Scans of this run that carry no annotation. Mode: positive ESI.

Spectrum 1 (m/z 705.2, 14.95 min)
439.6 39%
495.8 100%
496.8 41%
511.0 57%
551.9 68%
552.9 33%
608.0 63%
609.0 39%
664.1 74%
665.1 51%

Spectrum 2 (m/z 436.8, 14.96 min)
71.2 100%
85.2 72%
99.2 9%
117.2 21%
169.4 9%
173.5 31%
227.5 19%
285.6 34%
419.8 71%
420.8 14%

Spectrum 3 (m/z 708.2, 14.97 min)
383.5 5%
439.6 27%
495.8 93%
496.8 11%
551.9 59%
552.9 9%
608.0 55%
609.0 9%
664.1 100%
665.1 12%

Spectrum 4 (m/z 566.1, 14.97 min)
281.6 30%
282.6 95%
283.6 19%
299.6 32%
300.6 8%
309.6 31%
310.6 100%
311.6 22%
327.7 31%
566.1 68%

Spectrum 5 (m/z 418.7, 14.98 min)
71.2 20%
85.2 16%
111.2 25%
129.2 46%
147.2 20%
173.5 19%
183.3 24%
201.3 100%
329.5 20%
401.6 57%

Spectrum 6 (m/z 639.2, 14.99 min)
146.8 8%
146.9 9%
173.5 22%
283.5 80%
284.5 14%
310.6 20%
311.6 93%
312.6 17%
595.2 10%
639.2 100%

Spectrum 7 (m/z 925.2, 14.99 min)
173.5 92%
285.3 36%
299.4 48%
355.4 100%
356.4 39%
357.4 42%
359.4 44%
360.4 24%
371.5 38%
429.5 34%

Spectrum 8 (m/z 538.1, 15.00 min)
173.5 2%
173.5 5%
281.6 31%
282.6 100%
283.6 23%
299.6 34%
300.6 8%
538.1 29%
538.1 1%

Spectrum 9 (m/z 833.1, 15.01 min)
173.5 19%
221.3 22%
239.3 26%
281.3 19%
285.3 23%
299.4 45%
355.4 100%
356.4 41%
359.4 17%
590.1 34%

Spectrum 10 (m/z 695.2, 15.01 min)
311.6 19%
439.6 27%
495.8 100%
496.8 32%
551.9 54%
552.9 24%
608.0 47%
609.0 28%
664.1 78%
665.1 48%

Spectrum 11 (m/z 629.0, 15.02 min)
89.1 10%
133.2 9%
265.5 3%
404.5 12%
415.7 10%
516.8 17%
517.8 5%
588.1 3%
629.0 100%
629.1 4%

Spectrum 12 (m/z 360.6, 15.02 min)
173.5 15%
173.5 6%
300.6 63%
301.6 11%
310.6 7%
328.6 38%
329.6 8%
342.6 5%
360.6 100%
360.7 4%

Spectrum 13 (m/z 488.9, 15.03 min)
125.2 14%
173.5 35%
185.3 31%
203.3 100%
237.5 9%
263.5 10%
269.5 15%
299.6 15%
313.6 13%
488.8 11%

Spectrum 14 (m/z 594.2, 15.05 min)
173.5 3%
309.6 38%
309.7 2%
310.6 100%
311.6 22%
327.7 30%
328.7 7%
338.7 2%
594.0 2%
594.2 38%

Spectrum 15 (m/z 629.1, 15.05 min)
89.1 13%
133.2 14%
136.2 6%
265.5 6%
404.5 19%
415.7 12%
516.8 23%
517.8 11%
629.0 100%
629.1 7%

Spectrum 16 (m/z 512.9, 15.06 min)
89.1 94%
130.2 9%
133.2 100%
173.5 17%
177.3 25%
283.5 15%
327.5 94%
328.5 21%
495.9 11%
512.9 12%

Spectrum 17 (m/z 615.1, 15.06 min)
87.1 11%
89.1 100%
90.2 5%
133.2 86%
173.5 8%
173.5 7%
177.3 26%
415.7 83%
416.7 14%
615.1 41%

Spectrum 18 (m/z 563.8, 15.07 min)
173.5 30%
173.5 20%
476.7 13%
477.7 9%
503.7 56%
504.7 28%
535.8 100%
536.8 54%
563.8 84%
564.0 65%

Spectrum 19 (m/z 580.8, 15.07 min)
168.7 11%
173.5 100%
173.5 21%
199.3 11%
282.6 22%
504.7 14%
505.8 90%
506.8 15%
536.0 11%
537.8 48%

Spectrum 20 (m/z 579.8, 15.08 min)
420.6 3%
421.7 2%
492.7 3%
503.7 50%
504.7 22%
507.8 4%
535.8 29%
536.8 12%
551.8 6%
579.8 100%

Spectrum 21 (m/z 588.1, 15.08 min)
90.4 28%
109.2 27%
119.7 27%
146.8 30%
173.5 26%
173.5 100%
217.3 25%
250.5 27%
283.5 65%
311.3 27%

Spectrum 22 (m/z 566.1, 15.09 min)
90.1 32%
173.5 87%
281.6 34%
282.6 80%
283.6 89%
284.6 54%
310.6 35%
311.6 100%
312.6 56%
326.6 41%

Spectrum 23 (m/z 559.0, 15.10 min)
89.1 41%
146.8 47%
155.2 83%
156.2 35%
173.5 61%
211.3 100%
255.5 61%
283.5 32%
300.6 37%
310.6 40%

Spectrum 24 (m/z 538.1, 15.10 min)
71.2 2%
173.5 3%
271.5 3%
281.6 34%
282.6 100%
283.6 22%
299.6 33%
300.6 7%
522.0 2%
538.1 33%

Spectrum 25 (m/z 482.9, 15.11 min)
89.1 71%
133.2 47%
173.5 6%
177.3 18%
195.3 4%
239.4 4%
283.5 100%
284.5 13%
465.8 6%
482.9 6%

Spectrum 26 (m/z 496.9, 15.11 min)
89.1 51%
130.2 5%
133.2 41%
173.5 19%
177.3 12%
195.3 4%
283.5 100%
284.5 19%
479.9 6%
496.9 8%

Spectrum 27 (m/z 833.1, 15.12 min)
173.5 33%
221.3 29%
225.3 24%
239.3 35%
299.4 58%
300.4 24%
355.4 100%
356.4 60%
357.4 40%
590.1 26%

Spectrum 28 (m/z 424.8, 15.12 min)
89.1 54%
133.2 44%
151.2 4%
177.3 8%
195.3 9%
239.4 100%
240.4 6%
343.5 23%
407.7 9%
424.6 3%

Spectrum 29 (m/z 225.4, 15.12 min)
117.1 20%
118.1 58%
140.1 54%
141.1 100%
144.1 7%
155.1 8%
162.1 20%
182.2 10%
185.2 58%
225.4 19%

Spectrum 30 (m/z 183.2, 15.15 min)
57.0 9%
60.0 27%
101.1 27%
114.1 50%
119.1 100%
132.1 7%
142.1 76%
155.1 11%
173.5 7%
173.5 15%

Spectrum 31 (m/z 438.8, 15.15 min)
89.1 77%
90.2 12%
133.2 76%
134.2 25%
173.5 10%
177.3 14%
239.4 100%
240.4 63%
357.5 45%
358.5 13%

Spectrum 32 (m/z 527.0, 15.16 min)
89.1 85%
130.2 7%
133.2 84%
134.2 6%
173.5 9%
173.5 7%
177.3 16%
327.5 100%
328.5 19%
527.0 15%

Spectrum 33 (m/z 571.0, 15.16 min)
89.1 100%
133.2 85%
134.2 7%
173.5 10%
177.3 23%
221.4 7%
327.5 7%
371.6 83%
372.6 24%
571.0 21%

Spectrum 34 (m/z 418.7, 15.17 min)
111.2 40%
129.2 34%
147.2 25%
173.5 43%
173.5 18%
183.3 19%
201.3 100%
329.5 19%
401.6 63%
402.6 17%

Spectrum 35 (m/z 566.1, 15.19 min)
281.6 27%
282.6 86%
282.6 34%
283.6 92%
299.6 27%
300.6 32%
310.6 73%
310.6 31%
311.6 100%
328.7 32%

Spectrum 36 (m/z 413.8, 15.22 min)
173.3 55%
175.3 25%
191.3 100%
192.3 10%
213.3 9%
241.4 8%
308.6 18%
395.7 56%
396.7 19%
413.8 73%

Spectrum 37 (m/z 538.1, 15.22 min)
71.2 3%
85.2 3%
173.5 4%
281.6 37%
282.6 100%
283.6 20%
299.6 40%
300.6 8%
522.0 4%
538.1 33%

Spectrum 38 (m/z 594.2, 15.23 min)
173.5 5%
282.6 1%
309.6 34%
310.6 100%
311.6 20%
327.6 1%
327.7 35%
328.7 8%
594.2 35%

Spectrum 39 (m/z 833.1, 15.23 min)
114.2 23%
173.5 42%
239.3 53%
299.4 59%
300.4 23%
355.4 100%
356.4 57%
357.4 42%
359.4 19%
590.1 29%

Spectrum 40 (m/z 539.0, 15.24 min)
71.2 13%
85.2 12%
173.5 18%
281.6 28%
282.6 83%
282.6 31%
283.6 100%
299.6 31%
300.6 35%
539.1 87%

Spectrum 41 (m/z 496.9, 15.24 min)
89.1 69%
130.2 10%
133.2 49%
134.2 14%
173.5 14%
173.5 54%
177.3 15%
283.5 100%
284.5 45%
327.5 11%

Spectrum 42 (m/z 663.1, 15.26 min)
173.5 26%
174.8 3%
233.4 100%
234.4 14%
283.5 5%
383.5 13%
439.6 38%
495.8 89%
551.9 67%
608.0 67%

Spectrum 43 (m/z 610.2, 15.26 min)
173.5 14%
281.6 26%
282.6 75%
299.6 34%
308.6 14%
309.6 23%
310.6 63%
327.7 25%
564.1 20%
566.1 100%

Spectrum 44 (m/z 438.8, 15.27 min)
89.1 47%
130.2 4%
133.2 41%
151.2 5%
173.5 6%
177.3 8%
239.4 100%
240.4 9%
357.5 7%
421.8 5%

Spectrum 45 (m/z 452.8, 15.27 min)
89.1 60%
133.2 45%
151.2 6%
163.3 3%
173.5 11%
177.3 9%
195.3 4%
239.4 100%
240.4 9%
435.8 5%

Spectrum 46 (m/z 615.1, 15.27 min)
87.1 7%
89.1 100%
133.2 79%
173.5 6%
177.3 29%
221.4 5%
371.6 5%
415.7 85%
416.7 19%
615.1 40%

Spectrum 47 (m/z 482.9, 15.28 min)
89.1 60%
130.2 5%
133.2 44%
173.5 8%
177.3 15%
239.4 4%
283.5 100%
284.5 13%
465.8 5%
482.9 6%

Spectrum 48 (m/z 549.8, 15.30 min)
116.5 2%
173.5 15%
237.3 3%
435.7 3%
447.7 2%
521.8 4%
522.8 2%
549.8 100%
549.9 2%
550.0 6%

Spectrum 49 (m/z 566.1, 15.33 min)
281.6 33%
282.6 100%
283.6 19%
299.6 35%
300.6 7%
309.6 33%
310.6 98%
311.6 23%
327.7 32%
566.1 79%

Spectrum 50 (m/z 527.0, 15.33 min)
89.1 81%
133.2 72%
134.2 4%
173.5 7%
177.3 19%
283.5 5%
327.5 100%
328.5 21%
509.9 8%
527.0 14%

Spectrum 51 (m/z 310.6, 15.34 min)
72.2 5%
126.8 4%
135.2 20%
161.3 16%
173.5 15%
173.5 16%
270.5 7%
300.2 4%
310.5 8%
310.6 100%

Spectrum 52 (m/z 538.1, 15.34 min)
173.5 1%
173.5 2%
281.6 33%
282.6 100%
283.6 20%
299.6 31%
300.6 7%
537.9 1%
538.1 25%

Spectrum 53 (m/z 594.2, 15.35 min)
173.5 5%
309.6 31%
310.6 100%
311.6 25%
327.7 29%
327.7 1%
328.7 7%
576.2 1%
594.2 28%

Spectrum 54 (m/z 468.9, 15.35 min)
89.1 61%
133.2 48%
177.3 13%
195.3 5%
239.4 12%
283.5 100%
284.5 14%
451.8 8%
452.8 3%
468.9 4%

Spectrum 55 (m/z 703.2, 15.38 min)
89.1 17%
133.2 14%
173.5 14%
228.5 13%
266.5 14%
284.6 31%
495.0 100%
496.0 46%
513.0 55%
514.0 28%

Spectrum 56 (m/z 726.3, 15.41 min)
99.9 4%
173.5 32%
173.5 6%
180.0 4%
476.9 4%
551.0 19%
652.1 5%
686.1 10%
726.3 100%
726.3 6%

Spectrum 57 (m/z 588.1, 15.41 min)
89.1 33%
155.4 21%
173.5 40%
173.5 78%
195.3 36%
298.3 22%
308.6 21%
337.6 25%
392.4 22%
550.0 100%

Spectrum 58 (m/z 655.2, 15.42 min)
102.8 4%
109.2 5%
173.5 40%
274.9 4%
311.6 100%
312.6 22%
343.4 4%
359.5 5%
407.1 4%
424.8 4%

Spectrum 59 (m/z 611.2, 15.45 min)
281.6 34%
282.6 74%
283.6 15%
299.6 34%
309.6 33%
310.6 64%
311.6 41%
327.7 35%
566.1 100%
567.1 46%

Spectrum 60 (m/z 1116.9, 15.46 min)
173.5 100%
457.7 8%
498.8 7%
569.9 91%
571.0 89%
611.0 31%
611.1 6%
612.0 24%
717.8 7%
775.3 7%

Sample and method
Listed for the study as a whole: Synechococcus, environmental samples
Mass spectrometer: Orbitrap ID-X
Preparation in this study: Solid-phase extraction (PPL) of marine DOM and algal extracts; LC-MS/MS on Orbitrap ID-X, positive mode, data-dependent MS2.
Study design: Interlaboratory comparison of LC-MS analysis of marine dissolved organic matter and algal extracts. Samples include algal extracts (A), a mixture (M), and dilutions/mixtures thereof, with blanks and QC mixes measured in triplicate in positive mode.
Extract: PPL solid-phase extraction
Method: Orbitrap ID-X, positive mode, MS2
Project: DOM Interlab-LCMS 2021 - lab13
